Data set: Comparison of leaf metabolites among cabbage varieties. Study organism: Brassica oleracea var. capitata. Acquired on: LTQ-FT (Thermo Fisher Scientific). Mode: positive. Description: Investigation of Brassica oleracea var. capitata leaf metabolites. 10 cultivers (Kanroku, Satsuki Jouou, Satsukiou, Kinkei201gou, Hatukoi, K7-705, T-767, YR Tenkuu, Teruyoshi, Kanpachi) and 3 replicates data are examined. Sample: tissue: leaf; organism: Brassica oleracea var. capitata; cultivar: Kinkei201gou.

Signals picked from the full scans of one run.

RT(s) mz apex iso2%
1742 493.117 1.2e4 -
1744 308.000 1.8e4 -
1744 249.206 1.7e4 -
1744 545.944 1.1e4 -
1744 626.279 1.0e4 -
1746 224.185 2.2e4 -
1746 608.267 8.3e3 -
1746 834.520 8.2e3 -
1748 382.029 2.3e4 -
1748 241.074 1.2e4 -
1748 552.355 7.9e3 -
1750 1118.764 8.3e3 -
1752 381.035 3.7e4 -
1754 308.000 1.5e4 -
1754 142.097 1.2e4 -
1754 657.264 9.8e3 -
1754 267.236 7.7e3 -
1757 1133.741 1.3e4 -
1757 223.504 1.1e4 -
1757 640.285 1.0e4 -
1757 726.508 9.0e3 -
1759 810.436 1.7e4 -
1759 379.043 1.2e4 -
1759 810.955 9.3e3 -
1759 834.407 7.7e3 -
1760 469.347 1.1e4 -
1760 1124.601 8.9e3 -
1760 315.092 8.1e3 -
1764 249.206 1.8e4 -
1766 541.281 2.4e4 -
1766 811.439 8.0e3 -
1771 308.000 1.7e4 -
1773 241.074 1.3e4 -
1773 381.026 8.0e3 -
1775 1104.703 1.2e4 -
1775 1119.764 8.1e3 -
1777 309.997 1.6e4 -
1779 266.232 5.1e4 -
1779 609.233 8.3e3 -
1781 142.097 1.4e4 -
